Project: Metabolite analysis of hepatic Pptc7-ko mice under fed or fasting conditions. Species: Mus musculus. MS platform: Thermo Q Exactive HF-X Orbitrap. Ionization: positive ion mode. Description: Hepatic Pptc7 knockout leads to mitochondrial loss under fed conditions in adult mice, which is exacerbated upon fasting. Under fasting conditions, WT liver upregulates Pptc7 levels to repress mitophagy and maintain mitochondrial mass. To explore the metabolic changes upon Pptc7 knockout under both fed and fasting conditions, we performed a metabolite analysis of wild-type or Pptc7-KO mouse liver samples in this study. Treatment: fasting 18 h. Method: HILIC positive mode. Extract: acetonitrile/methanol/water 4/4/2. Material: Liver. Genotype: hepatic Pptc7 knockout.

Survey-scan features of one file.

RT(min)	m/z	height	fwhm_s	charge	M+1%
2.44	498.287	2.3e6	24	-	-
2.44	144.065	9.9e5	20	-	-
2.45	304.284	2.1e6	15	1	19
2.45	805.376	1.8e6	13	-	-
2.45	346.331	1.1e6	52	-	-
2.45	232.061	1.0e6	14	-	-
2.45	478.179	6.7e5	12	-	-
2.45	576.236	5.6e5	22	-	-
2.46	269.182	4.0e5	4	-	-
2.46	267.031	3.9e5	4	-	-
2.48	267.817	6.8e5	7	-	-
2.48	783.393	5.1e5	12	-	-
2.49	477.175	2.9e6	11	-	-
2.49	365.177	8.3e5	16	1	16
2.49	806.379	6.9e5	13	1	35
2.49	309.130	5.0e5	18	-	-
2.49	933.558	3.5e5	12	-	-
2.49	347.334	3.0e5	13	-	-
2.50	270.109	2.5e6	24	-	-
2.50	269.101	2.4e6	25	-	-
2.50	248.035	3.5e5	11	-	-
2.50	266.088	8.1e5	18	-	-
2.53	781.378	7.9e5	13	1	47
2.54	210.079	2.3e6	16	-	-
2.54	803.360	6.1e5	11	1	49
2.55	538.280	3.3e6	27	1	34
2.55	290.268	2.5e6	25	-	-
2.55	560.262	2.2e6	22	1	30
2.55	932.555	1.4e6	26	-	-
2.55	683.310	1.1e6	25	1	25
2.55	130.122	7.8e5	23	-	-
2.55	286.310	7.4e5	96	-	-
2.55	645.239	5.2e5	21	1	30
2.55	341.221	3.8e5	10	-	-
2.55	222.152	3.8e5	18	-	-
2.55	512.503	3.0e5	28	-	-
2.56	107.967	1.6e6	16	-	-
2.56	230.139	4.9e5	351	-	-
2.56	936.717	4.4e5	7	1	68
2.58	585.374	3.3e5	21	1	35
